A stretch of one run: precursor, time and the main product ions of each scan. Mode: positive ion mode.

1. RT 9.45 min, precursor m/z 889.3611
226.8848: 38 / 273.1436: 61 / 419.1312: 37 / 447.1186: 40 /
466.1323: 30 / 593.1260: 29 / 611.1413: 39 / 617.1235: 28 /
845.2888: 100 / 846.2816: 53 / 847.2883: 33 / 867.2714: 36 /
868.2814: 44 / 885.2571: 40 / 885.3071: 49 / 886.7449: 28 /
887.1844: 30 / 887.2654: 54

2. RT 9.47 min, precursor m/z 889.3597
428.0288: 27 / 430.0181: 32 / 431.0143: 39 / 443.0169: 22 /
447.9874: 25 / 526.9283: 22 / 610.9445: 24 / 617.9540: 23 /
845.0365: 100 / 846.0380: 67 / 847.0357: 26 / 850.0369: 20 /
867.0164: 29 / 868.0292: 43 / 869.0298: 29 / 885.0151: 44 /
886.0266: 36 / 886.9839: 29

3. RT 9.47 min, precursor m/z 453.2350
148.0269: 84 / 174.9290: 82 / 248.9707: 100 / 257.0780: 93 /
258.0923: 67 / 274.0611: 64 / 288.9247: 66 / 328.9866: 70 /
344.0047: 62 / 360.9926: 62 / 385.0122: 64 / 416.0220: 66 /
421.9831: 72 / 435.0981: 80 / 449.9484: 66 / 450.3494: 75 /
450.9997: 62 / 451.0757: 82

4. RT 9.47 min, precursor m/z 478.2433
138.9683: 20 / 151.0822: 22 / 164.9901: 25 / 203.0232: 20 /
203.9804: 100 / 204.9866: 34 / 205.9938: 19 / 206.9133: 18 /
220.8668: 22 / 278.9598: 21 / 283.9958: 22 / 309.9565: 18 /
398.0042: 24 / 417.0396: 23 / 474.9189: 30 / 474.9998: 57 /
475.9320: 20 / 475.9997: 27

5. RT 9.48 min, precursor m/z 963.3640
177.9252: 50 / 265.7962: 47 / 273.0578: 50 / 328.9758: 45 /
374.9848: 45 / 425.9848: 47 / 473.0264: 55 / 480.9810: 50 /
554.0493: 50 / 638.9020: 47 / 661.3702: 49 / 919.0130: 100 /
926.9529: 82 / 934.0124: 45 / 934.9306: 46 / 944.9553: 52 /
958.9829: 53 / 960.0043: 60

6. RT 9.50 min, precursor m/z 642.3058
144.9787: 24 / 146.0297: 27 / 214.9384: 25 / 253.1468: 27 /
297.9816: 25 / 300.9972: 26 / 333.0507: 28 / 353.8810: 29 /
505.8332: 23 / 600.8946: 24 / 621.0332: 27 / 631.0396: 24 /
639.0331: 100 / 639.5002: 29 / 639.5627: 53 / 639.9791: 39 /
640.0322: 70 / 640.0721: 68

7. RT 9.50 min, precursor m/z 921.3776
226.8158: 36 / 273.0564: 41 / 328.8705: 36 / 475.0021: 56 /
586.9139: 31 / 587.9113: 34 / 875.0059: 34 / 876.0097: 60 /
877.0126: 98 / 878.0133: 76 / 885.9976: 35 / 888.9913: 100 /
890.0024: 53 / 891.0132: 41 / 916.9784: 36 / 917.9788: 64 /
918.0150: 54 / 918.9772: 73

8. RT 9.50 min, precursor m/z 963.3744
167.0481: 37 / 205.0404: 44 / 226.8368: 37 / 255.0588: 50 /
257.0705: 38 / 273.0608: 43 / 356.9598: 36 / 394.9779: 42 /
452.9998: 38 / 475.0035: 38 / 493.9691: 38 / 586.9141: 49 /
899.9969: 48 / 918.9951: 100 / 919.9847: 40 / 921.0090: 59 /
960.0085: 61 / 961.0233: 61

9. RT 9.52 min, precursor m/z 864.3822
177.0729: 34 / 185.0804: 29 / 255.1388: 27 / 273.1405: 100 /
425.1493: 21 / 425.1625: 35 / 436.1483: 24 / 532.1472: 93 /
533.1500: 28 / 550.1489: 26 / 560.1350: 29 / 574.1503: 30 /
575.1543: 20 / 592.1526: 21 / 846.2809: 62 / 847.2783: 39 /
860.2975: 20 / 862.2808: 22

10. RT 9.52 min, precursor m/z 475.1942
111.0877: 71 / 133.0622: 57 / 134.9623: 58 / 147.0770: 62 /
152.9738: 65 / 160.0025: 62 / 219.1551: 84 / 240.0252: 57 /
268.1271: 59 / 270.9098: 57 / 273.1444: 57 / 285.0625: 61 /
323.2375: 68 / 339.1324: 85 / 456.1237: 57 / 460.1606: 57 /
473.1004: 100 / 473.2152: 92

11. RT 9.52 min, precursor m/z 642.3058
158.9414: 30 / 165.1126: 30 / 168.0321: 34 / 226.8902: 57 /
239.1107: 28 / 377.0703: 27 / 398.0655: 27 / 476.8161: 27 /
497.0978: 36 / 561.3256: 27 / 606.7377: 28 / 607.1740: 31 /
631.2319: 27 / 632.2678: 28 / 639.2187: 93 / 639.7571: 64 /
640.2468: 100 / 640.7577: 66

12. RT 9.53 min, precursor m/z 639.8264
107.0158: 75 / 133.0530: 90 / 144.0335: 78 / 177.1106: 80 /
210.0508: 88 / 265.9975: 83 / 333.8135: 83 / 446.9584: 80 /
488.1210: 75 / 551.1251: 69 / 559.7006: 83 / 573.2428: 69 /
630.8179: 71 / 632.2428: 71 / 635.3130: 71 / 636.2712: 78 /
637.1762: 90 / 637.7877: 100

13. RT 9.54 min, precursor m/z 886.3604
161.0849: 21 / 213.0954: 16 / 255.1310: 19 / 273.1393: 41 /
275.1513: 21 / 413.1482: 41 / 425.1461: 52 / 426.1509: 100 /
427.1596: 48 / 447.1160: 25 / 449.1167: 16 / 475.1442: 38 /
591.1153: 17 / 609.1274: 18 / 613.0981: 19 / 865.2595: 55 /
883.2772: 51 / 884.2896: 58

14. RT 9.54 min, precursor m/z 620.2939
144.0287: 50 / 184.8345: 48 / 198.9143: 46 / 204.0226: 45 /
210.0511: 55 / 230.0161: 44 / 402.1769: 49 / 422.1239: 59 /
482.1140: 46 / 485.1942: 44 / 526.6545: 44 / 529.2109: 43 /
584.2035: 47 / 613.6580: 54 / 617.2576: 74 / 617.7415: 75 /
618.2568: 100 / 618.6804: 48

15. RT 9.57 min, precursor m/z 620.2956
123.0036: 21 / 165.9900: 23 / 175.0246: 21 / 177.0145: 23 /
187.9908: 21 / 226.8110: 33 / 342.0022: 25 / 348.9531: 21 /
402.0603: 20 / 448.0075: 20 / 483.0141: 40 / 538.1267: 26 /
609.0573: 29 / 617.1038: 29 / 617.5706: 100 / 618.0695: 95 /
618.5798: 45 / 618.7214: 28

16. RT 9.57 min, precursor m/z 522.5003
185.7827: 85 / 191.0716: 92 / 224.9008: 74 / 268.9721: 100 /
270.1510: 89 / 284.0441: 70 / 311.9503: 82 / 342.9004: 95 /
345.9534: 76 / 393.0294: 70 / 402.1839: 70 / 468.9696: 73 /
471.9822: 77 / 473.4657: 91 / 474.1801: 74 / 499.4851: 73 /
510.9984: 71 / 520.0779: 73

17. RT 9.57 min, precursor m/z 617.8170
133.0077: 48 / 143.9936: 50 / 165.9914: 64 / 221.0187: 50 /
275.9889: 45 / 299.0314: 43 / 450.9511: 44 / 471.0104: 49 /
480.5210: 48 / 482.9791: 45 / 483.9939: 58 / 505.0577: 47 /
513.0825: 59 / 609.0670: 100 / 609.5599: 46 / 613.9954: 65 /
614.0418: 56 / 615.0844: 83

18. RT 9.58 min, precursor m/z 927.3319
273.0601: 53 / 300.8642: 43 / 399.0246: 46 / 425.0234: 51 /
434.9940: 47 / 459.0477: 67 / 471.9649: 54 / 501.0379: 73 /
573.9894: 44 / 604.9567: 46 / 862.4365: 46 / 885.9987: 75 /
887.0015: 44 / 890.0164: 52 / 909.0043: 47 / 923.0018: 100 /
924.0155: 50 / 924.9741: 65

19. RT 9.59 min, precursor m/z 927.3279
273.0629: 70 / 425.0276: 54 / 459.0558: 45 / 470.9677: 82 /
493.0317: 79 / 501.0178: 46 / 501.9999: 68 / 502.9452: 46 /
585.0581: 46 / 877.9997: 52 / 880.9771: 59 / 885.0049: 48 /
886.9858: 62 / 905.0009: 51 / 923.0222: 100 / 924.0319: 85 /
924.9075: 49 / 925.0167: 60

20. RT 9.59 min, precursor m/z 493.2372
120.9910: 81 / 152.9665: 61 / 171.0161: 68 / 271.9391: 67 /
273.9832: 62 / 318.9923: 58 / 334.9573: 72 / 368.9364: 64 /
388.0291: 67 / 421.1027: 84 / 421.9685: 72 / 446.0684: 58 /
451.0583: 65 / 452.9935: 72 / 462.9846: 61 / 481.0922: 59 /
482.5025: 100 / 491.0958: 74

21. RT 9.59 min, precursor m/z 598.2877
187.9934: 27 / 202.9390: 26 / 243.0129: 24 / 257.0112: 29 /
290.9921: 28 / 295.9605: 24 / 297.1560: 23 / 297.9899: 25 /
399.0702: 26 / 415.9792: 25 / 458.0627: 25 / 496.0410: 28 /
532.0434: 23 / 562.0023: 23 / 595.0315: 97 / 595.5682: 54 /
596.0405: 100 / 596.5800: 26

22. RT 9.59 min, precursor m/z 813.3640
127.0022: 35 / 135.0365: 37 / 185.0377: 35 / 311.0725: 48 /
359.7254: 36 / 362.9887: 37 / 372.9016: 38 / 388.0330: 45 /
389.0406: 40 / 423.0439: 36 / 494.9998: 80 / 560.9722: 36 /
632.8203: 37 / 639.0958: 37 / 773.0705: 36 / 810.1126: 47 /
811.0138: 100 / 811.1091: 37

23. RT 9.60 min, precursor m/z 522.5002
121.0347: 63 / 149.0409: 67 / 178.0613: 67 / 239.8479: 64 /
271.1523: 100 / 322.9295: 70 / 323.9455: 85 / 362.4431: 82 /
402.4830: 85 / 406.9971: 63 / 439.0008: 70 / 463.0616: 67 /
464.4667: 71 / 468.9645: 79 / 477.9646: 79 / 489.4353: 73 /
515.0080: 71 / 520.0061: 66

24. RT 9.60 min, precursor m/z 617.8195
247.0609: 51 / 273.0752: 70 / 275.9855: 59 / 314.9861: 60 /
326.9886: 54 / 336.0576: 80 / 337.0648: 54 / 359.0617: 60 /
385.0255: 51 / 385.9941: 55 / 436.9608: 70 / 448.9973: 51 /
470.0738: 62 / 566.5527: 52 / 610.9597: 54 / 613.9907: 100 /
615.1002: 61 / 615.1758: 51

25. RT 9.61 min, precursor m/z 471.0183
99.1258: 13 / 116.0169: 56 / 128.1065: 66 / 163.0610: 14 /
172.0631: 100 / 173.0665: 35 / 261.1268: 13 / 267.9472: 18 /
269.9406: 18 / 284.0924: 14 / 285.9535: 34 / 355.1552: 13 /
429.2200: 14 / 451.1868: 13 / 451.6518: 13 / 455.1297: 21 /
468.1592: 23 / 469.1508: 70

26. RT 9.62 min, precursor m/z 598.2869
145.0572: 16 / 178.0544: 14 / 210.0450: 17 / 232.0630: 18 /
358.1632: 18 / 441.1560: 16 / 513.1718: 17 / 513.2207: 16 /
562.1080: 16 / 565.7270: 16 / 587.2288: 18 / 587.7310: 26 /
588.2390: 23 / 595.2102: 55 / 595.7382: 41 / 596.0864: 15 /
596.2397: 100 / 596.7519: 20

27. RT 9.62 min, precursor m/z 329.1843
109.0651: 55 / 119.0511: 84 / 145.0596: 73 / 160.0720: 57 /
162.0464: 76 / 253.9117: 76 / 286.2022: 63 / 295.2079: 100 /
312.2090: 61 / 327.0396: 40 / 327.1322: 60 / 327.2886: 45

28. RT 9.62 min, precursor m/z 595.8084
155.1369: 47 / 172.0661: 100 / 205.0237: 44 / 213.0572: 53 /
249.0877: 43 / 286.2292: 43 / 310.2225: 48 / 336.1656: 44 /
358.1481: 57 / 435.1592: 48 / 461.1168: 72 / 501.1690: 45 /
514.1638: 48 / 543.2136: 47 / 587.2200: 49 / 587.7759: 52 /
593.2252: 46 / 594.1599: 48

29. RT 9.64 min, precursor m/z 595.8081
124.0791: 100 / 213.1600: 62 / 217.1204: 66 / 254.1387: 93 /
286.1846: 62 / 287.2054: 76 / 314.2370: 75 / 336.7600: 90 /
343.2209: 73 / 375.1924: 66 / 441.3514: 66 / 458.3328: 63 /
556.2112: 66 / 559.8634: 70 / 584.9452: 77 / 585.9468: 63 /
587.4079: 76 / 592.8810: 70

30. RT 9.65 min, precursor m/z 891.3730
136.1205: 10 / 161.1336: 11 / 273.2195: 28 / 367.2491: 10 /
419.2585: 13 / 425.2665: 10 / 464.2474: 16 / 466.2707: 14 /
571.2579: 14 / 616.2784: 10 / 801.5437: 10 / 846.5443: 11 /
847.4778: 12 / 848.5305: 14 / 874.5394: 13 / 887.5284: 13 /
887.5982: 12 / 889.5142: 100

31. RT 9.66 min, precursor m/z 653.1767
421.2364: 24 / 422.2449: 36 / 451.2111: 31 / 465.2260: 42 /
466.2272: 28 / 503.2428: 66 / 504.2440: 28 / 521.2867: 35 /
537.2477: 26 / 549.2829: 83 / 550.2899: 40 / 566.2864: 100 /
567.2884: 64 / 575.2581: 39 / 576.2700: 30 / 593.2757: 36 /
594.2770: 35 / 635.2833: 65

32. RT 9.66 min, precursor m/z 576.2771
144.0721: 24 / 210.1165: 28 / 232.1278: 25 / 273.1945: 30 /
298.6752: 29 / 329.6776: 23 / 336.7515: 26 / 341.3364: 39 /
342.6943: 30 / 421.2387: 23 / 446.8323: 23 / 507.3570: 23 /
507.7514: 23 / 531.3110: 23 / 539.3215: 25 / 565.9050: 50 /
573.8993: 100 / 574.4081: 42

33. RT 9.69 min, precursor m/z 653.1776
421.2388: 30 / 422.2445: 53 / 448.2614: 30 / 465.2249: 50 /
466.2317: 30 / 503.2405: 58 / 504.2456: 43 / 521.2931: 41 /
522.2936: 27 / 549.2847: 99 / 550.2864: 36 / 566.2877: 100 /
567.2916: 40 / 575.2622: 55 / 593.2741: 50 / 594.2776: 29 /
635.2834: 55 / 636.2894: 36

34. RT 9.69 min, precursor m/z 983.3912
233.0779: 52 / 259.2487: 72 / 517.2504: 72 / 546.2106: 55 /
620.4658: 52 / 647.2910: 74 / 681.3484: 100 / 682.3507: 75 /
705.3391: 96 / 731.0812: 52 / 889.5608: 60 / 890.5203: 79 /
916.5454: 62 / 935.5400: 73 / 936.5688: 84 / 980.5449: 58 /
981.5685: 62 / 981.6158: 63

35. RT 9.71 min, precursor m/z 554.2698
133.0838: 17 / 153.1594: 17 / 159.9659: 20 / 162.0083: 17 /
254.1424: 17 / 256.2721: 18 / 359.2719: 17 / 428.2554: 17 /
518.3357: 18 / 543.3808: 17 / 543.8848: 22 / 544.3828: 17 /
550.3076: 18 / 551.3599: 40 / 551.8934: 100 / 552.3629: 21 /
552.4066: 30 / 552.6281: 20

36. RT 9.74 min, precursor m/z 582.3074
130.1588: 26 / 137.0588: 24 / 144.0735: 23 / 156.1345: 80 /
174.1507: 40 / 226.9474: 26 / 229.1156: 25 / 258.2343: 26 /
273.2313: 25 / 287.1423: 29 / 294.7685: 26 / 308.1864: 32 /
310.2052: 25 / 403.0014: 28 / 409.2691: 100 / 410.2726: 73 /
411.2796: 30 / 580.3843: 56

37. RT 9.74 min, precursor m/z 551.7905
95.0805: 47 / 166.1035: 58 / 188.0976: 55 / 210.1183: 57 /
232.1273: 60 / 254.1451: 51 / 276.1592: 70 / 277.1427: 51 /
298.1706: 65 / 305.0472: 51 / 332.1614: 60 / 336.7610: 60 /
355.7948: 58 / 373.2075: 63 / 417.2364: 52 / 443.0139: 48 /
481.2624: 100 / 550.2659: 49

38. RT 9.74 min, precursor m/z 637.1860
449.2459: 12 / 459.2199: 16 / 472.2256: 13 / 473.2345: 20 /
475.2088: 14 / 477.2315: 14 / 503.2413: 21 / 515.2312: 15 /
549.2886: 12 / 559.2667: 100 / 560.2690: 39 / 561.2806: 26 /
569.3198: 15 / 587.2629: 31 / 588.2643: 21 / 619.2862: 38 /
620.2912: 13 / 635.4424: 13

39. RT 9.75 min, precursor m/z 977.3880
187.1455: 24 / 297.1750: 25 / 469.3345: 29 / 529.3143: 27 /
588.2564: 26 / 601.3066: 26 / 613.4384: 25 / 615.3076: 27 /
659.2819: 31 / 811.5087: 33 / 889.5238: 32 / 890.5138: 37 /
891.5271: 26 / 912.5532: 26 / 933.5309: 25 / 956.4896: 25 /
974.5480: 62 / 975.5500: 100

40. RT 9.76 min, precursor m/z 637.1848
422.2431: 8 / 459.2191: 11 / 473.2271: 10 / 474.2342: 13 /
476.2121: 10 / 485.2307: 7 / 499.2141: 8 / 503.2397: 11 /
549.2866: 10 / 559.2692: 100 / 560.2709: 51 / 561.2708: 18 /
578.2838: 13 / 587.2642: 28 / 588.2671: 13 / 619.2897: 63 /
620.2916: 36 / 621.2927: 7

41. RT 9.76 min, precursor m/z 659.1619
275.1549: 40 / 320.8692: 41 / 440.2658: 42 / 463.3009: 44 /
463.3395: 38 / 500.7901: 38 / 513.2679: 41 / 521.1840: 60 /
537.2252: 46 / 599.2619: 84 / 600.2703: 73 / 601.2664: 58 /
627.2517: 100 / 641.2706: 66 / 642.2775: 71 / 644.1353: 48 /
655.3774: 38 / 657.3740: 87

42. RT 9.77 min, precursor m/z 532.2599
144.0780: 55 / 161.0973: 70 / 166.0892: 59 / 177.1094: 100 /
189.0564: 62 / 233.1263: 73 / 265.1607: 59 / 288.9180: 54 /
357.1052: 54 / 395.2767: 65 / 415.2879: 57 / 498.7839: 63 /
499.7309: 51 / 502.2606: 69 / 521.8718: 51 / 522.3552: 58 /
529.4073: 70 / 530.3904: 98

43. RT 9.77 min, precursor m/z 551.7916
97.1030: 33 / 115.1113: 83 / 139.0380: 47 / 156.1356: 33 /
171.0582: 42 / 204.1785: 41 / 232.1234: 36 / 287.9752: 33 /
303.1451: 38 / 417.2312: 47 / 417.7477: 41 / 435.3073: 42 /
481.2531: 100 / 509.2771: 55 / 513.3716: 36 / 527.7580: 36 /
543.3711: 65 / 545.3966: 35

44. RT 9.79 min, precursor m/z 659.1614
331.1290: 27 / 423.2501: 25 / 509.1815: 28 / 538.2286: 52 /
541.2300: 33 / 571.2221: 30 / 584.2620: 31 / 589.3253: 33 /
599.2626: 100 / 600.2629: 28 / 615.2982: 37 / 627.2604: 27 /
628.2652: 27 / 632.8997: 27 / 641.2717: 59 / 642.2760: 30 /
648.5330: 27 / 657.3680: 76

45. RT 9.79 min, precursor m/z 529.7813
124.0796: 43 / 177.1178: 52 / 188.1033: 56 / 232.1224: 98 /
255.2122: 46 / 315.2549: 46 / 358.7723: 45 / 384.2513: 60 /
395.2194: 82 / 402.2910: 45 / 464.2835: 44 / 480.7404: 45 /
481.2496: 62 / 514.7670: 46 / 521.3626: 100 / 521.8704: 86 /
525.2949: 70 / 527.4061: 97

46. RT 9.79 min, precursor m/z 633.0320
226.9429: 4 / 407.2307: 5 / 459.2173: 6 / 485.2297: 8 /
499.2075: 4 / 500.2137: 7 / 503.2433: 9 / 513.2258: 7 /
521.2170: 6 / 531.2380: 7 / 545.2588: 9 / 549.2827: 10 /
559.2708: 100 / 560.2712: 15 / 578.2797: 6 / 587.2662: 26 /
619.2890: 23 / 620.2952: 6

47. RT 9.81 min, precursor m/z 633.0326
223.0603: 15 / 224.0566: 11 / 362.9297: 11 / 372.1072: 13 /
373.0960: 30 / 421.2328: 14 / 430.9093: 18 / 448.1242: 17 /
473.2371: 12 / 485.2408: 29 / 503.2453: 12 / 515.2448: 12 /
549.2859: 14 / 559.2684: 100 / 560.2728: 11 / 587.2687: 41 /
617.4209: 11 / 619.2870: 60

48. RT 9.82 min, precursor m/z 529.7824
117.0926: 40 / 146.0916: 39 / 188.1032: 42 / 210.1184: 49 /
254.1452: 38 / 276.1565: 38 / 297.1957: 43 / 301.1329: 38 /
324.1274: 39 / 358.7699: 38 / 377.2238: 38 / 395.2239: 100 /
489.2985: 40 / 521.3644: 65 / 521.8715: 62 / 522.3751: 46 /
526.2792: 40 / 527.2839: 44

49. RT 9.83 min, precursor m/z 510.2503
133.0865: 24 / 232.1258: 26 / 254.1360: 37 / 306.8996: 31 /
336.2609: 37 / 342.1879: 30 / 343.1850: 25 / 373.2200: 35 /
446.8752: 24 / 471.1062: 47 / 488.4226: 24 / 499.3477: 74 /
499.8557: 63 / 507.2885: 35 / 507.3270: 77 / 508.3305: 46 /
508.3635: 37 / 508.5418: 100

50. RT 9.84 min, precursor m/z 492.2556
66.9250: 40 / 119.0861: 38 / 215.1465: 36 / 218.1167: 100 /
219.1227: 36 / 247.9720: 36 / 258.1447: 34 / 268.3003: 36 /
270.3248: 37 / 289.2635: 46 / 316.0075: 43 / 425.1348: 35 /
460.2829: 35 / 470.2573: 40 / 471.2635: 41 / 489.2909: 55 /
489.4037: 44 / 490.3007: 89

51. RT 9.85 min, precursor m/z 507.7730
113.1304: 38 / 144.0723: 45 / 254.1545: 47 / 255.1674: 38 /
268.2994: 38 / 292.2323: 42 / 342.1778: 39 / 373.2195: 71 /
373.7188: 38 / 374.2075: 57 / 381.2962: 47 / 459.2163: 38 /
466.7515: 38 / 499.3583: 41 / 499.8525: 100 / 499.9229: 39 /
500.3619: 41 / 505.3135: 47

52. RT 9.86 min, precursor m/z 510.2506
133.0818: 35 / 188.1086: 30 / 210.1147: 44 / 226.9482: 45 /
342.1843: 44 / 351.7119: 30 / 373.7167: 41 / 442.8885: 31 /
455.7420: 37 / 456.2769: 30 / 469.7271: 43 / 471.1109: 33 /
499.3555: 52 / 499.8501: 46 / 507.3264: 53 / 507.8646: 89 /
508.3463: 100 / 508.5434: 93

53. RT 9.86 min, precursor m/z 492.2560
110.0992: 40 / 173.0186: 33 / 179.0721: 34 / 189.1717: 40 /
190.0842: 40 / 203.1071: 34 / 216.9248: 34 / 218.1162: 69 /
219.1268: 33 / 220.9305: 42 / 260.1469: 33 / 273.2116: 31 /
355.0597: 31 / 462.2619: 44 / 462.3047: 33 / 463.3149: 34 /
489.2958: 60 / 490.3027: 100

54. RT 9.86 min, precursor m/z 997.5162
175.1478: 65 / 177.1204: 62 / 203.0320: 86 / 223.9081: 61 /
371.9211: 75 / 496.3262: 65 / 687.2712: 66 / 732.7134: 61 /
861.5199: 70 / 882.4902: 61 / 912.5128: 67 / 929.6047: 63 /
951.4921: 83 / 955.4367: 86 / 955.5365: 62 / 956.5425: 70 /
994.5438: 84 / 995.5974: 100

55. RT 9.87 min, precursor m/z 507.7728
83.9832: 35 / 177.1141: 46 / 197.0882: 34 / 254.1484: 38 /
263.1272: 36 / 320.1846: 35 / 373.2130: 100 / 377.2161: 36 /
410.0987: 39 / 417.1237: 40 / 428.3083: 40 / 437.2589: 44 /
455.2328: 39 / 455.7311: 66 / 475.2728: 36 / 499.3513: 83 /
499.8452: 86 / 500.3639: 76

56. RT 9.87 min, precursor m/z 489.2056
123.0356: 41 / 149.0210: 41 / 167.0296: 70 / 175.0714: 40 /
189.1624: 37 / 195.1154: 41 / 217.0684: 44 / 218.1144: 100 /
319.1429: 45 / 341.0506: 38 / 347.3001: 45 / 419.2762: 42 /
419.6960: 36 / 448.2604: 78 / 461.3810: 37 / 486.2443: 57 /
486.7929: 50 / 487.3441: 50

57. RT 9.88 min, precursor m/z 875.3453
107.0866: 53 / 177.1260: 66 / 273.2238: 55 / 437.2600: 39 /
448.2611: 35 / 450.3000: 71 / 454.2926: 100 / 455.2899: 43 /
457.2409: 36 / 471.1028: 42 / 811.5328: 35 / 847.5142: 59 /
854.5175: 74 / 855.5286: 44 / 871.5229: 49 / 872.5605: 40 /
873.4675: 55 / 873.5206: 80

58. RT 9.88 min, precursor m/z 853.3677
121.1005: 9 / 149.1300: 7 / 151.1115: 7 / 159.1136: 11 /
165.1524: 6 / 187.1444: 11 / 231.2080: 7 / 253.1980: 8 /
255.2105: 28 / 273.2201: 100 / 274.2238: 29 / 291.0883: 10 /
425.2624: 8 / 578.3019: 8 / 835.5157: 40 / 836.5153: 32 /
837.5218: 10 / 851.5046: 8

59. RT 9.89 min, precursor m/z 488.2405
161.1332: 53 / 173.0243: 58 / 203.0691: 49 / 235.1702: 56 /
261.0402: 67 / 270.9703: 53 / 287.2103: 49 / 292.1581: 53 /
318.2121: 60 / 319.1321: 51 / 421.2267: 52 / 448.2578: 69 /
477.3310: 51 / 477.8419: 79 / 485.2853: 100 / 485.8006: 99 /
485.8392: 92 / 486.3545: 67

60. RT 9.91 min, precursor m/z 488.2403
166.0887: 47 / 169.1956: 25 / 210.1137: 24 / 254.1406: 42 /
281.1294: 26 / 351.1965: 41 / 351.7031: 60 / 447.2479: 35 /
452.2885: 27 / 465.2540: 25 / 477.3386: 75 / 477.8413: 85 /
485.2937: 100 / 485.3889: 35 / 485.7939: 59 / 485.8479: 34 /
486.3150: 63 / 486.3562: 26

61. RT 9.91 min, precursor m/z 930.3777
158.9610: 37 / 173.0243: 39 / 177.1262: 34 / 447.2462: 42 /
488.3319: 34 / 492.2752: 32 / 492.3061: 36 / 495.2747: 45 /
531.2220: 34 / 569.2610: 36 / 571.2756: 41 / 859.5375: 35 /
884.5120: 100 / 885.5190: 47 / 926.5573: 35 / 927.5305: 72 /
927.5785: 68 / 928.4905: 38

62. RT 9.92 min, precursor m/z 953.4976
189.1038: 35 / 271.1377: 35 / 273.2170: 46 / 425.2649: 38 /
447.2426: 42 / 463.3160: 36 / 863.4891: 36 / 908.5972: 40 /
910.5380: 51 / 914.5550: 100 / 915.5520: 61 / 916.5637: 63 /
948.5826: 36 / 949.5388: 68 / 950.5562: 60 / 950.7204: 44 /
951.5314: 85 / 951.5792: 74

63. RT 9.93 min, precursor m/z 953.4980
273.2232: 46 / 368.1249: 33 / 447.2576: 34 / 448.2516: 38 /
507.2651: 34 / 507.2965: 31 / 910.5278: 48 / 911.5082: 58 /
913.5297: 44 / 914.5562: 100 / 915.5549: 65 / 916.5623: 42 /
948.7026: 39 / 949.5591: 95 / 950.4215: 36 / 950.5522: 70 /
951.5594: 47 / 951.7002: 32

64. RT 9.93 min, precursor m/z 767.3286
109.0289: 49 / 111.1228: 54 / 133.1040: 58 / 161.1003: 47 /
226.9500: 100 / 253.0715: 53 / 273.1497: 54 / 276.2067: 59 /
339.2787: 65 / 423.3736: 49 / 478.2925: 50 / 489.2440: 77 /
490.2498: 58 / 519.2921: 49 / 520.2917: 78 / 764.5148: 68 /
765.4628: 67 / 765.5287: 53

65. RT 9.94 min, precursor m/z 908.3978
133.1062: 41 / 189.1639: 45 / 226.9457: 88 / 244.0466: 47 /
259.2015: 51 / 273.2169: 95 / 436.2853: 61 / 466.3101: 41 /
508.3323: 39 / 594.3356: 44 / 595.3424: 47 / 640.3762: 39 /
693.4102: 39 / 843.5315: 44 / 904.5744: 56 / 905.5479: 91 /
905.5667: 100 / 906.5878: 72

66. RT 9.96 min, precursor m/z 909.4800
226.9513: 100 / 255.2083: 54 / 273.2210: 47 / 274.2276: 46 /
339.2272: 43 / 357.2531: 42 / 362.9143: 43 / 423.2638: 48 /
439.3868: 42 / 457.2602: 56 / 489.3008: 43 / 498.8886: 53 /
631.3876: 44 / 702.8738: 41 / 905.5552: 70 / 905.6947: 42 /
906.5455: 62 / 907.5154: 61

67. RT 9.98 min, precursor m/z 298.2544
103.0341: 100 / 147.1178: 81 / 163.1395: 98 / 184.8913: 61 /
185.8855: 63 / 195.1208: 76 / 201.0803: 73 / 209.1849: 86 /
242.1226: 78 / 258.2791: 70 / 259.2553: 61 / 265.1774: 88 /
277.7691: 73

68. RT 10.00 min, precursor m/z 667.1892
421.2361: 36 / 422.2459: 27 / 452.2119: 30 / 465.2245: 50 /
475.2418: 32 / 493.2158: 27 / 503.2416: 81 / 521.2919: 59 /
522.2913: 38 / 549.2822: 100 / 550.2805: 40 / 551.2833: 29 /
565.2661: 28 / 566.2891: 64 / 567.2892: 76 / 575.2664: 40 /
593.2756: 56 / 649.3007: 60

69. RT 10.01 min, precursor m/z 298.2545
158.9604: 77 / 159.9679: 100

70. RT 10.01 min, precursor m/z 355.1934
151.0706: 57 / 253.1434: 52 / 278.2432: 54 / 288.9149: 62 /
289.1787: 67 / 319.2698: 57 / 331.3115: 68 / 338.3363: 51 /
353.1533: 70 / 353.3029: 100 / 353.3552: 70

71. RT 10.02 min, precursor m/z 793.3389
97.0325: 11 / 124.1193: 12 / 133.1150: 11 / 151.1146: 11 /
159.1134: 12 / 227.2009: 11 / 236.2203: 11 / 295.1749: 11 /
309.1404: 11 / 458.3124: 11 / 464.2495: 10 / 476.8124: 11 /
517.2773: 100 / 518.2782: 48 / 519.2739: 38 / 584.2873: 12 /
672.2878: 11 / 791.5135: 14

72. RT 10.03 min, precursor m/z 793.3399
123.0795: 7 / 161.1293: 7 / 185.0363: 9 / 333.2413: 24 /
334.2462: 14 / 495.2921: 9 / 496.2952: 14 / 517.2761: 100 /
518.2791: 36 / 519.2769: 16 / 631.4308: 7 / 728.5114: 8 /
749.5146: 8 / 789.4661: 7 / 790.5193: 8 / 791.5019: 20 /
791.5196: 15 / 793.3434: 8

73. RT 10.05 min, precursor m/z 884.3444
153.0547: 61 / 189.1603: 49 / 273.2178: 100 / 275.2367: 55 /
417.2664: 49 / 424.2810: 71 / 437.2386: 42 / 438.2722: 55 /
441.2617: 46 / 442.2581: 47 / 459.2703: 89 / 568.2585: 91 /
612.2942: 84 / 839.5248: 47 / 881.5087: 55 / 881.5886: 89 /
882.5322: 71 / 882.5947: 96

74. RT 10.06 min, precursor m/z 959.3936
131.0817: 20 / 149.1299: 21 / 203.1052: 23 / 209.0377: 19 /
312.2639: 22 / 317.2354: 21 / 384.1838: 20 / 446.2898: 25 /
657.3517: 100 / 658.3484: 45 / 689.2896: 26 / 705.3453: 43 /
893.5283: 21 / 919.5366: 38 / 920.5369: 19 / 956.5105: 22 /
956.5951: 19 / 959.4004: 21

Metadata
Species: Cyanobacteria
Mass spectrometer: maXis
Preparation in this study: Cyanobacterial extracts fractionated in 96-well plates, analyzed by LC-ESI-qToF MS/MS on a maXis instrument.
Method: LC-ESI-qToF MS/MS, maXis
Project: Cyanobacteria
Repository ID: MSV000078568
